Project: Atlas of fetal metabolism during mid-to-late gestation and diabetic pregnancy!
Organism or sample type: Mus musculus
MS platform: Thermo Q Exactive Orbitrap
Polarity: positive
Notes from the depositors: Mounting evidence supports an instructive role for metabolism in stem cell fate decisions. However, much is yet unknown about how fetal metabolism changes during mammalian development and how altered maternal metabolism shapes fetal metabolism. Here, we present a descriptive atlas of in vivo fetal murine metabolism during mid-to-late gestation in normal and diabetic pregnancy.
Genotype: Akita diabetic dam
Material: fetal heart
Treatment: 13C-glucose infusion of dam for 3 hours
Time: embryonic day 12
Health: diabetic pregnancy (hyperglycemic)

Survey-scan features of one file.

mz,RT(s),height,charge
140.0708,214,1.3e4,-
461.2109,217,8.1e4,1
246.1147,217,7.4e4,-
196.0643,217,5.2e4,-
250.1288,217,4.4e4,-
217.0824,217,2.6e4,-
212.0732,217,2.2e4,-
98.0236,217,2.1e4,-
143.0706,217,2.0e4,-
314.0920,217,2.0e4,-
332.1859,217,1.9e4,-
231.1435,217,1.9e4,-
293.2588,217,1.8e4,-
295.1503,217,1.5e4,-
486.1883,217,1.4e4,-
268.1190,217,1.3e4,-
215.1644,217,1.3e4,-
276.1961,220,1.1e5,1
464.2067,220,7.9e4,1
147.0759,220,5.9e4,-
210.1019,220,4.6e4,-
90.0557,220,4.4e4,-
156.0406,220,4.0e4,-
101.0716,220,3.0e4,-
236.1131,220,2.6e4,-
347.1499,220,2.4e4,-
365.2072,220,2.2e4,-
520.2330,220,2.0e4,-
273.1210,220,1.9e4,-
135.0759,220,1.7e4,-
227.1027,220,1.7e4,-
220.1094,223,7.8e4,-
236.1302,223,5.6e4,-
220.0294,223,5.4e4,-
313.1759,223,5.1e4,-
137.0591,223,4.9e4,-
355.1726,223,3.4e4,-
212.0110,223,3.3e4,-
186.0765,223,2.7e4,-
165.0761,223,2.6e4,-
434.0390,223,2.3e4,-
175.1080,223,2.3e4,-
140.0457,223,1.8e4,-
416.0284,223,1.8e4,-
264.1080,223,1.7e4,-
233.1134,223,1.4e4,-
184.0971,226,9.1e4,-
114.0554,226,8.5e4,-
180.0869,226,7.5e4,-
182.1027,226,6.2e4,-
167.0453,226,4.2e4,-
115.0871,226,3.6e4,-
314.1074,226,3.1e4,-
215.1030,226,3.0e4,-
178.0536,226,2.5e4,-
115.1235,226,2.3e4,-
446.1957,226,2.3e4,-
253.0934,226,2.1e4,-
245.0956,226,2.0e4,-
136.0799,226,1.8e4,-
173.0925,226,1.8e4,-
256.1488,226,1.7e4,-
276.1266,226,1.7e4,-
231.1166,226,1.6e4,-
259.1121,226,1.5e4,-
136.0490,226,1.5e4,-
160.0971,230,2.4e5,-
220.1530,230,8.2e4,-
212.0870,230,6.4e4,-
146.1178,230,5.2e4,-
168.0327,230,4.1e4,-
182.0565,230,4.0e4,-
210.1257,230,3.9e4,-
303.1342,230,3.4e4,-
133.0692,230,3.4e4,-
210.0548,230,2.9e4,-
212.0574,230,2.8e4,-
127.0159,230,1.8e4,-
454.1911,230,1.6e4,-
152.0569,230,1.6e4,-
234.1704,230,1.5e4,-
334.1593,230,1.4e4,-
231.1343,230,1.2e4,-
142.0865,233,1.0e5,-
200.2376,233,1.0e5,-
199.1571,233,9.7e4,2
210.1444,233,5.4e4,-
210.0989,233,5.0e4,-
210.1657,233,4.9e4,-
210.1426,233,4.2e4,-
165.1138,233,3.0e4,-
181.0531,233,2.9e4,-
325.1541,233,2.6e4,-
282.0739,233,2.4e4,-
255.1449,233,2.4e4,-
211.1318,233,2.4e4,-
199.1697,233,2.0e4,-
259.0788,233,1.7e4,-
179.0918,233,1.7e4,-
229.1549,236,2.7e5,-
